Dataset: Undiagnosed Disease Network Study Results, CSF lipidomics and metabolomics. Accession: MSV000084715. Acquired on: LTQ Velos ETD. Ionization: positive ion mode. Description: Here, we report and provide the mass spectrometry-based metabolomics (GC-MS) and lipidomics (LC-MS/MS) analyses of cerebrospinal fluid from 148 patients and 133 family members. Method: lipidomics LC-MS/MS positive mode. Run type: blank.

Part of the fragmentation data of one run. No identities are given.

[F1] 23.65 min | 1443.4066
(1408.247,999) (355.002,332) (429.113,278)
(1407.246,225) (430.075,165) (503.141,163)
(504.111,129) (341.040,125) (1406.510,125)
(356.034,72) (371.136,58) (1391.329,58)
(445.100,57) (324.938,51) (963.891,42)
(1186.421,33) (446.017,31) (1392.328,31)
(1112.021,29) (342.155,28) (578.107,28)
(325.973,27) (577.163,26) (1405.132,25)
(359.120,24) (1270.913,22) (576.349,21)

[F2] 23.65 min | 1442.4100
(1407.300,999) (429.033,755) (1406.693,657)
(503.035,618) (355.180,578) (340.990,291)
(1405.874,192) (1405.161,144) (445.115,97)
(324.999,90) (371.100,77) (577.160,75)
(1390.727,73) (1389.512,66) (1391.430,62)
(415.041,61) (1185.258,55) (1169.326,51)
(947.254,42) (519.121,36) (963.199,34)
(1095.047,34) (359.084,33) (327.035,30)
(369.106,28) (650.522,27) (651.241,26)

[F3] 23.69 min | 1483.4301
(1466.061,999) (1395.454,825) (1353.081,560)
(1394.203,544) (797.517,527) (1326.120,436)
(1447.382,350) (793.503,337) (1321.449,246)

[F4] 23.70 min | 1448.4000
(258.914,999) (578.698,963) (512.025,822)
(659.506,794) (428.808,777) (706.205,768)
(223.813,751) (183.167,745) (358.841,738)
(533.204,727) (426.946,727) (1070.365,712)
(486.383,697) (847.654,693) (1123.547,690)
(559.783,686) (595.621,669) (559.835,662)
(358.377,657) (198.225,651) (98.861,647)
(726.762,616) (198.241,613)

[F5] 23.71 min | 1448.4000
(1448.380,999) (1413.284,29) (1412.089,15)
(430.161,10) (355.158,7)

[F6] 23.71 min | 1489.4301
(1473.295,999) (1471.004,580) (1453.565,574)
(1340.227,518) (597.513,449) (935.328,403)
(1401.333,380) (1450.256,380) (1311.480,380)
(1227.170,367) (1474.352,359) (1135.296,354)
(1339.116,350) (1350.128,350) (1436.091,277)
(375.098,269) (1385.376,246) (1133.473,243)
(1303.880,231) (1438.237,230) (1160.141,197)
(1326.926,195) (1011.331,166) (430.284,164)
(1398.750,155) (1313.804,151) (377.016,150)
(1455.980,145)

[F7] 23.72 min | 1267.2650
(1217.313,999) (1233.165,799) (1161.106,321)
(1216.549,251) (1129.047,165) (1250.176,150)
(1145.083,143) (1235.302,123) (1055.289,122)
(1209.595,116) (1143.178,110) (1041.131,99)
(1077.175,91) (965.692,89) (1251.057,77)
(935.799,71) (1180.747,67) (1212.966,56)
(1127.169,54) (1208.580,53) (1130.286,53)
(1193.647,49) (920.040,47) (1179.148,44)
(1067.234,40) (1175.219,38) (1180.036,38)
(1217.964,38)

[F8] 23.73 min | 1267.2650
(1216.189,999) (1232.240,811) (1160.134,629)
(1178.824,621) (1231.514,493) (1128.321,490)
(1094.760,288) (1249.530,224) (1215.387,208)
(966.165,174) (1070.082,172) (1143.844,154)
(952.089,142) (1040.159,138) (1218.927,130)
(1211.197,128) (1190.184,120) (1177.443,116)
(1179.698,114) (1157.604,113) (1209.214,101)
(1251.293,100) (1156.095,98) (1207.324,91)
(1233.186,91) (925.043,89) (963.184,89)
(1206.652,85)

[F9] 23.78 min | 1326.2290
(1310.152,999) (1202.285,967) (1176.565,739)
(1203.791,670) (1220.270,652) (1292.085,616)
(686.586,598) (1289.991,514) (1188.047,473)
(983.048,448) (1294.008,426) (1087.030,409)
(1275.004,347) (1276.188,338) (1141.229,325)
(1308.812,307) (1268.390,296) (1267.446,267)
(1219.051,256) (747.540,249) (1103.204,247)
(1099.316,228) (1242.816,226) (576.351,224)
(759.943,222) (893.211,218) (1025.942,206)
(1221.480,204)

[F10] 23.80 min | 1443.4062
(1409.419,999) (1408.647,860) (429.146,753)
(355.123,566) (1414.136,317) (577.089,310)
(1407.729,307) (503.293,265) (430.249,257)
(356.154,198) (327.037,189) (1405.456,176)
(1392.905,174) (1125.641,166) (324.924,156)
(504.262,142) (357.190,127) (873.086,126)
(521.172,122) (1104.414,117) (341.019,103)
(447.260,99) (431.121,97) (1397.093,95)
(1356.402,86) (578.201,81) (1113.331,78)
(343.118,69)

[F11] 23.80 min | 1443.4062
(1408.195,999) (429.187,731) (1407.067,383)
(504.119,345) (355.103,318) (356.125,283)
(430.042,255) (1354.878,158) (503.105,152)
(341.036,123) (1406.043,100) (1112.460,98)
(324.989,94) (1425.032,72) (1038.656,72)
(1179.966,65) (343.112,62) (726.231,60)
(1074.193,55) (578.057,54) (577.135,52)
(445.998,50) (1248.193,48) (1390.553,45)
(1129.930,45) (1355.928,44) (1392.545,42)
(1186.494,42)

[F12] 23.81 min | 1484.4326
(1467.099,999) (1401.535,903) (1469.075,843)
(1027.230,835) (1398.134,820) (1426.129,788)
(375.217,597) (1321.532,509) (1397.276,489)
(1151.671,439) (1396.100,411) (1395.213,358)
(1373.855,337) (1118.006,284) (904.500,199)
(1368.788,198) (1323.778,197) (1251.612,171)
(816.092,147) (1310.347,139) (1441.531,134)
(1341.432,120) (1467.903,114)

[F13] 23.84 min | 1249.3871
(1162.159,999) (1187.136,888) (1192.165,695)
(429.149,667) (1165.370,530) (1105.496,489)
(430.154,425) (1213.951,420) (1186.205,388)
(355.405,375) (1218.813,367) (1231.878,328)
(395.024,311) (1164.487,299) (340.960,290)
(1190.058,287) (1074.091,285) (1118.805,258)
(971.761,236) (371.232,223) (578.029,221)
(1232.792,214) (1161.213,203) (505.309,203)
(1100.539,192) (1091.432,178) (282.209,174)
(502.756,171)

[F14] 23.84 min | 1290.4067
(1275.717,999) (1231.819,877) (1160.748,845)
(1274.139,674) (1248.966,400) (1138.185,381)
(1206.132,370) (1142.028,369) (949.387,340)
(1255.371,334) (1070.051,300) (562.458,286)
(1230.990,284) (1067.455,267) (1239.192,231)
(1040.030,230) (1241.956,221) (1240.118,215)
(1273.104,210) (980.985,165) (1061.107,160)
(972.261,154) (938.119,151) (369.420,146)
(1040.953,136) (1099.151,135) (1187.309,134)
(1246.020,102)

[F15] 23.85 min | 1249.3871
(1160.915,999) (1230.745,470) (878.981,379)
(428.890,367) (1213.854,338) (1185.873,276)
(1086.951,270) (1027.036,246) (1159.151,237)
(1186.500,235) (1209.589,220) (1199.792,204)
(1163.929,197) (1063.572,195) (281.032,192)
(940.942,186) (430.238,180) (504.187,174)
(1159.829,171) (355.054,170) (938.675,169)
(1189.696,162) (762.293,133) (707.114,119)
(1012.048,105) (579.342,104) (1188.802,102)
(952.950,99)

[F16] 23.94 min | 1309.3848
(1261.078,999) (355.031,238) (429.011,216)
(1275.321,208) (430.079,157) (503.136,150)
(1274.449,116) (431.073,105) (356.087,100)
(504.100,77) (1259.885,75) (1245.166,68)
(281.051,67) (505.100,66) (341.082,63)
(1221.944,60) (342.148,59) (325.033,56)
(357.072,36) (325.938,36) (577.200,35)
(579.216,32) (1023.190,30) (1225.549,30)
(1252.354,29) (446.212,26) (282.120,25)
(1021.690,24)

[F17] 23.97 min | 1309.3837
(1260.390,999) (429.046,660) (355.101,522)
(1259.519,497) (503.105,368) (430.173,339)
(1274.328,241) (1221.004,221) (725.624,154)
(1244.245,132) (1279.509,122) (356.122,112)
(504.195,105) (281.131,93) (341.119,91)
(939.107,83) (1258.395,77) (576.939,75)
(978.215,72) (519.188,67) (414.959,62)
(1117.305,61) (1202.141,56) (1220.149,55)
(300.686,53) (1058.817,52) (325.951,51)
(992.965,47)

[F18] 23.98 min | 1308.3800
(1259.330,999) (429.109,682) (355.164,542)
(1258.220,405) (1219.959,343) (503.120,333)
(1273.346,284) (281.087,220) (341.097,164)
(1290.914,99) (1289.870,90) (1242.257,77)
(1036.206,75) (1072.888,72) (1222.822,60)
(1149.941,59) (327.003,57) (1037.246,52)
(1244.111,51) (415.189,48) (651.172,47)
(1021.298,46) (1257.033,45) (799.159,44)
(1272.464,41) (1086.027,41) (1025.931,40)
(502.464,40)

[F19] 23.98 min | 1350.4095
(725.604,999) (1335.155,851) (317.300,517)
(615.155,509) (1333.586,375) (499.337,200)
(1288.972,192) (1292.918,176) (1266.139,135)
(429.107,128) (355.141,78)

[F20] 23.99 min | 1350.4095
(341.018,999) (1165.394,785) (1332.295,736)
(1307.958,531) (1287.027,487) (1170.579,470)
(1248.070,468) (1303.222,426) (1299.143,334)
(1295.313,316) (1262.155,315) (429.267,265)
(669.621,233) (1293.096,210) (1265.260,184)
(503.172,171) (1290.109,159) (1258.914,148)

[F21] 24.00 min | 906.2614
(355.071,999) (341.019,878) (221.085,704)
(281.052,562) (359.030,547) (149.045,419)
(225.044,360) (299.062,321) (429.090,319)
(285.011,275) (400.986,205) (415.038,201)
(239.096,190) (147.066,143) (267.000,142)
(207.033,126) (344.978,70) (326.967,69)
(475.005,56) (418.996,52) (295.104,50)
(167.056,46) (324.988,34) (209.013,30)
(489.055,25)

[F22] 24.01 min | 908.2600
(221.085,999) (355.071,959) (341.019,907)
(149.045,667) (281.052,645) (359.030,526)
(357.069,484) (343.017,465) (356.072,455)
(225.044,444) (342.019,386) (299.062,361)
(285.011,339) (361.027,262) (147.066,246)
(239.096,244) (360.030,238) (429.090,226)
(222.086,223) (282.053,210) (431.088,207)
(283.049,206) (207.033,201) (223.081,177)
(430.092,162) (400.986,160) (267.000,155)
(415.039,144)

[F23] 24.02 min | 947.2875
(928.827,999) (912.469,747) (911.434,629)
(863.766,460) (930.711,437) (888.638,369)
(887.329,344) (569.236,326) (903.143,314)
(751.344,274) (674.774,234) (773.635,234)
(664.377,220) (744.655,212) (862.398,208)
(926.480,202) (327.029,199) (611.610,195)
(913.083,185) (704.052,178) (814.695,164)
(483.514,163) (884.066,163) (458.966,139)
(625.266,137) (670.386,134) (919.793,134)
(901.711,123)

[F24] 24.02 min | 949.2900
(931.809,999) (933.014,581) (908.726,221)
(657.081,207) (365.186,198) (875.040,159)
(910.693,155) (639.738,154) (549.342,146)
(930.529,137) (864.305,133) (372.364,127)
(876.847,126) (914.394,99) (913.412,97)
(629.240,95) (517.375,90) (798.435,87)
(886.796,85) (265.092,82) (283.272,70)
(903.936,70) (267.247,67) (802.537,61)
(888.779,61) (810.929,60) (737.441,58)
(799.164,57)

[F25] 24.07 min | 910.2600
(221.085,999) (357.069,919) (343.017,781)
(149.045,764) (355.071,650) (341.019,599)
(361.027,575) (342.020,564) (356.071,534)
(281.052,489) (283.049,441) (223.081,411)
(225.043,384) (359.033,384) (222.085,350)
(358.069,315) (299.064,292) (360.029,290)
(344.016,284) (301.059,282) (431.088,275)
(282.052,273) (285.011,270) (151.042,243)
(147.066,223) (402.986,220) (300.064,212)
(287.007,196)

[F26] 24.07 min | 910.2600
(431.102,999) (357.117,552) (430.095,529)
(432.086,510) (429.083,432) (433.068,353)
(355.103,343) (356.062,259) (343.023,201)
(358.148,181) (359.084,151) (893.355,128)
(341.036,125) (283.028,104) (281.050,99)
(342.073,78) (344.033,64) (505.184,57)
(892.422,44) (282.057,43) (507.140,43)
(269.169,42) (284.099,39) (345.069,38)
(266.963,37) (506.238,35) (325.072,34)
(268.043,33)

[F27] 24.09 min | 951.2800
(339.353,999) (863.006,974) (687.720,658)
(932.851,622) (677.738,543) (938.859,447)
(892.451,412) (915.117,398) (914.010,355)
(867.359,345) (923.868,338) (719.181,333)
(864.022,320) (609.001,314) (936.848,268)
(430.253,250) (934.435,250) (933.577,223)
(907.607,168) (507.592,155) (736.864,153)
(918.115,146) (913.006,140) (476.147,132)
(312.310,131) (935.170,129) (670.053,128)
(356.098,94)

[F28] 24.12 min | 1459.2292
(1337.128,999) (1411.199,453) (1323.087,379)
(1336.337,321) (1353.082,295) (1410.568,252)
(1249.042,227) (1427.193,144) (1322.311,142)
(1425.233,125) (1235.047,119) (1443.182,110)
(1426.560,94) (1352.274,87) (1161.064,58)
(1263.189,47) (1424.371,47) (1334.970,43)
(1248.065,42) (1234.088,32) (1147.039,29)
(1321.231,25) (1351.255,25) (1442.023,23)
(1353.740,22) (1174.985,21) (1409.504,21)

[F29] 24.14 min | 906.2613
(355.071,999) (341.019,849) (221.085,730)
(359.029,541) (281.052,527) (149.045,394)
(225.043,367) (429.090,313) (299.062,309)
(285.010,231) (239.095,222) (400.986,197)
(415.038,179) (267.000,152) (207.033,133)
(147.066,124) (344.976,69) (326.967,55)
(167.054,46) (475.003,43) (295.104,42)
(418.997,36) (460.949,30) (534.980,25)
(324.990,24) (489.054,21) (221.029,21)

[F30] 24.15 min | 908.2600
(221.085,999) (355.070,993) (341.018,841)
(281.052,670) (149.045,659) (357.068,586)
(359.029,548) (225.043,508) (356.072,480)
(343.016,387) (342.019,384) (285.010,343)
(299.062,334) (361.027,315) (429.091,304)
(222.086,254) (282.053,253) (360.031,246)
(431.087,224) (283.048,205) (207.033,201)
(239.095,198) (147.066,198) (267.000,179)
(223.080,172) (415.038,158) (430.088,155)
(417.035,150)

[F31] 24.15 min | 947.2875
(929.013,999) (930.000,462) (920.908,390)
(903.895,376) (861.898,352) (888.233,317)
(862.824,310) (930.711,286) (773.284,274)
(912.615,273) (503.426,258) (598.269,237)
(831.583,223) (911.562,201) (919.802,194)
(887.585,172) (511.198,168) (865.727,165)
(675.739,155) (885.868,147) (758.719,146)
(877.569,142) (916.194,124) (350.754,122)
(809.390,118) (788.877,114) (397.182,114)
(797.623,101)

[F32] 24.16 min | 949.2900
(932.900,999) (930.962,672) (931.748,405)
(796.346,232) (735.354,191) (352.821,182)
(428.968,155) (785.590,132) (864.401,128)
(912.681,126) (913.660,125) (921.949,119)
(891.182,117) (903.462,104) (888.808,102)
(797.298,102) (910.906,100) (781.538,99)
(919.740,89) (341.148,83) (875.424,73)
(908.832,71) (886.195,63) (905.805,63)
(935.073,56) (537.376,53) (630.287,46)
(309.357,39)

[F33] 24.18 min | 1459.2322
(1336.055,999) (1409.873,772) (1322.022,557)
(1352.052,365) (1247.976,256) (1335.242,216)
(1426.047,192) (1234.089,152) (1441.859,142)
(1424.189,124) (1262.150,111) (1321.034,100)
(1246.944,74) (1233.347,61) (1350.872,57)
(1159.996,54) (1174.101,43) (1423.303,41)
(1440.852,35) (1260.995,31) (1425.100,31)
(1410.572,25) (1442.692,25) (1337.159,25)
(1145.868,20)

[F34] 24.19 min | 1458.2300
(1335.056,999) (1409.029,657) (1321.006,585)
(1351.147,334) (1247.065,263) (1425.003,243)
(1440.978,203) (1423.190,175) (1261.077,159)
(1232.973,154) (1159.009,86) (1350.444,84)
(1333.863,75) (1144.981,52) (1025.087,37)
(1173.042,37) (1085.135,32) (1407.773,28)
(1070.959,25) (1352.986,21)

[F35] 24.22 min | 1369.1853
(1337.050,999) (1249.087,117) (1353.221,106)
(1352.549,51) (1248.458,48) (1175.193,34)

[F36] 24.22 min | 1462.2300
(1339.211,999) (1412.992,793) (1325.193,636)
(1338.489,494) (1355.287,280) (1251.078,243)
(1427.242,236) (1354.618,177) (1445.218,174)
(1429.257,149) (1237.144,143) (1337.311,119)
(1250.208,116) (1324.191,116) (1265.219,82)
(1426.234,66) (1428.460,65) (1353.644,64)
(1444.418,61) (1163.105,58) (1411.666,54)
(1236.180,51) (1235.369,41) (1323.219,40)
(1162.242,39) (1161.196,35) (1248.989,30)
(1413.798,28)

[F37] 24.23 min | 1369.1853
(1336.054,999) (1248.067,167) (1352.208,118)
(1351.557,63) (1336.806,40) (1334.732,31)
(1262.067,31)

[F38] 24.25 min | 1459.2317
(1338.124,999) (1412.143,570) (1324.063,519)
(1354.099,389) (1337.389,293) (1250.160,251)
(1426.202,204) (1323.231,186) (1411.351,186)
(1444.137,178) (1236.082,167) (1428.300,162)
(1425.513,119) (1249.139,101) (1353.083,97)
(1264.109,92) (1427.349,86) (1235.146,75)
(1336.583,70) (1162.142,63) (1338.988,50)
(1148.101,29) (1234.075,28) (1443.224,27)
(1248.056,27) (1322.255,26) (1161.071,25)
(1263.314,24)

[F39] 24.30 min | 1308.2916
(1276.104,999) (1187.917,350) (1220.837,121)
(1100.036,119) (1291.811,110) (1114.074,72)
(1202.269,59) (1274.782,46) (1099.199,41)
(1290.571,37) (1147.005,35) (1248.901,24)
(1113.055,21)

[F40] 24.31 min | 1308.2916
(1275.102,999) (1187.083,404) (1290.874,144)
(1219.960,112) (1099.055,106) (1274.100,100)
(1113.275,65) (1201.167,28) (1039.240,26)
(1112.614,25) (1276.091,25) (1146.242,20)

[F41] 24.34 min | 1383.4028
(1335.324,999) (429.160,457) (1334.287,306)
(1349.348,286) (355.103,272) (503.221,177)
(430.152,138) (356.071,126) (431.143,97)
(445.268,94) (504.149,88) (341.075,68)
(1333.318,57) (357.011,57) (1319.581,53)
(343.137,49) (326.948,47) (342.031,45)
(502.587,42) (505.205,38) (651.251,38)
(1115.276,37) (904.412,33) (578.260,32)
(358.953,32) (1207.843,30) (1317.882,29)
(1296.155,29)

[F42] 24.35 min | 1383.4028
(1334.356,999) (355.082,640) (1333.433,525)
(429.077,495) (1348.261,445) (503.073,384)
(430.089,345) (504.138,236) (1295.025,193)
(1332.260,184) (355.969,179) (341.060,153)
(1316.756,125) (652.216,104) (1318.176,93)
(1095.382,77) (577.096,75) (1221.128,74)
(369.091,72) (578.145,71) (341.975,68)
(1317.552,63) (444.930,62) (282.095,57)
(977.368,54) (1126.729,48) (371.217,44)
(504.818,43)

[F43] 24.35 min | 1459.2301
(1337.170,999) (1322.923,845) (1411.016,747)
(1425.296,510) (1336.479,399) (1352.874,335)
(1249.069,296) (1426.951,256) (1424.589,252)
(1234.976,194) (1443.222,136) (1248.241,95)
(1335.264,85) (1161.081,83) (1263.262,66)
(1321.135,60) (1146.940,51) (1233.903,49)
(1409.770,48) (1160.061,42) (1442.233,40)
(1246.972,35) (1175.050,32) (1323.752,27)
(1338.500,25) (1026.974,24) (1353.591,22)
(1262.266,21)

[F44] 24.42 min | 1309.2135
(1278.053,999) (1294.097,285) (1190.076,242)
(1189.181,52) (1116.174,39) (1293.094,37)
(1101.945,29) (1101.167,21)

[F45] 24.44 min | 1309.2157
(1276.959,999) (1189.037,339) (1293.135,253)
(1292.469,128) (1187.932,60) (1115.031,58)
(1101.113,46)

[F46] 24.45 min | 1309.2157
(1276.044,999) (1292.142,339) (1188.154,300)
(1187.376,92) (1114.102,52) (1100.047,48)
(1291.080,43) (1202.259,27)

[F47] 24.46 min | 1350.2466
(1303.258,999) (1263.042,661) (1290.792,601)
(429.010,600) (536.079,477) (1081.765,448)
(1266.442,426) (1129.328,420) (1302.020,366)
(1025.207,348) (1247.193,324) (1333.684,310)
(1174.644,286) (443.309,284) (355.144,254)
(1332.719,252) (1308.788,240) (1146.533,235)
(1045.374,221) (1113.258,217) (1294.721,212)
(1071.541,206) (879.540,205) (1307.087,173)
(1174.008,152) (1038.901,150) (1210.510,138)
(1184.974,132)

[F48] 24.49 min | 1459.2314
(1337.226,999) (1411.051,453) (1353.240,413)
(1425.311,362) (1323.220,347) (1336.404,332)
(1249.128,222) (1235.190,124) (1352.488,108)
(1427.267,103) (1443.375,102) (1322.280,90)
(1424.368,90) (1426.617,84) (1248.389,82)
(1442.693,72) (1263.280,56) (1161.188,55)
(1335.193,46) (1234.185,41) (1160.198,32)
(1351.574,30) (1338.338,26) (1175.159,26)
(1147.104,24) (1321.395,22) (1246.990,21)

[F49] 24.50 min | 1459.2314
(1336.049,999) (1351.986,414) (1410.046,367)
(1424.011,318) (1322.000,266) (1335.155,197)
(1248.129,188) (1426.039,118) (1262.063,109)
(1234.031,107) (1442.128,105) (1409.335,90)
(1321.081,89) (1247.205,62) (1350.896,58)
(1441.370,52) (1159.990,45) (1459.215,39)
(1425.061,36) (1261.251,29) (1174.029,27)
(1233.051,25) (1145.946,20)

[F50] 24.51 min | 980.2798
(281.052,999) (341.019,935) (221.085,902)
(355.071,852) (149.045,657) (299.063,632)
(359.030,579) (225.044,482) (415.038,457)
(285.011,264) (429.090,230) (239.096,226)
(147.066,210) (207.033,198) (400.986,169)
(267.000,168) (344.977,139) (326.967,131)
(475.005,85) (167.056,63) (295.104,56)
(324.988,55) (418.997,47) (209.012,46)
(460.951,34) (503.109,30) (283.031,27)
(223.064,23)

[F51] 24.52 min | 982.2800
(281.052,999) (221.085,951) (149.045,873)
(341.019,832) (355.071,695) (299.063,596)
(225.044,546) (359.030,484) (342.019,351)
(282.053,322) (356.072,316) (357.069,298)
(415.038,298) (343.017,293) (285.011,264)
(239.096,257) (147.066,251) (360.030,237)
(283.049,234) (207.033,226) (361.028,215)
(222.086,210) (417.037,184) (300.063,182)
(416.039,174) (267.000,162) (429.090,152)
(301.061,146)
